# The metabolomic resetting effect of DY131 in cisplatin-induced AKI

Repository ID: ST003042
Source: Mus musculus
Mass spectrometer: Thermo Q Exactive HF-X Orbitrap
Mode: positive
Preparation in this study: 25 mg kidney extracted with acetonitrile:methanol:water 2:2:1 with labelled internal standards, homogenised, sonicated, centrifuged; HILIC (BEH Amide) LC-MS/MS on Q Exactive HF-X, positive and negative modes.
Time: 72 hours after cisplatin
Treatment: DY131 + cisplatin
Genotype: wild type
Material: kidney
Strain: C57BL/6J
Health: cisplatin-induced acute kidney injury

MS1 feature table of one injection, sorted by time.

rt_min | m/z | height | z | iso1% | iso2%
5.39 | 159.1 | 3.4e5 | - | - | -
5.39 | 271.2 | 2.8e5 | - | - | -
5.39 | 209.1 | 2.7e5 | - | - | -
5.39 | 318.2 | 2.6e5 | - | - | -
5.39 | 326.1 | 1.3e5 | - | - | -
5.39 | 231.1 | 1.2e5 | - | - | -
5.39 | 96.0 | 6.6e4 | - | - | -
5.39 | 254.1 | 5.3e4 | - | - | -
5.40 | 243.1 | 3.0e5 | - | - | -
5.40 | 244.1 | 2.4e5 | - | - | -
5.40 | 122.1 | 2.2e5 | - | - | -
5.40 | 219.0 | 2.1e5 | - | - | -
5.40 | 242.1 | 1.6e5 | - | - | -
5.40 | 391.1 | 1.2e5 | - | - | -
5.40 | 344.2 | 9.3e4 | - | - | -
5.40 | 344.0 | 9.0e4 | - | - | -
5.40 | 279.0 | 8.8e4 | - | - | -
5.40 | 257.1 | 7.4e4 | - | - | -
5.40 | 383.1 | 7.3e4 | - | - | -
5.40 | 89.1 | 7.1e4 | - | - | -
5.40 | 359.1 | 6.0e4 | - | - | -
5.40 | 304.1 | 4.0e4 | - | - | -
5.42 | 320.1 | 9.4e4 | - | - | -
5.42 | 407.1 | 9.1e4 | - | - | -
5.42 | 125.1 | 8.7e4 | - | - | -
5.42 | 293.2 | 6.8e4 | - | - | -
5.43 | 147.0 | 3.3e5 | - | - | -
5.43 | 91.1 | 3.2e5 | - | - | -
5.43 | 95.1 | 2.6e5 | - | - | -
5.43 | 309.1 | 6.6e4 | - | - | -
5.43 | 170.0 | 5.2e4 | - | - | -
5.43 | 332.0 | 4.1e4 | - | - | -
5.43 | 110.1 | 4.1e4 | - | - | -
5.45 | 261.1 | 1.0e5 | - | - | -
5.45 | 288.3 | 6.1e4 | - | - | -
5.45 | 302.1 | 4.8e4 | - | - | -
5.47 | 144.1 | 3.1e5 | - | - | -
5.47 | 203.3 | 2.5e5 | - | - | -
5.47 | 225.1 | 4.9e4 | - | - | -
5.47 | 194.2 | 4.3e4 | - | - | -
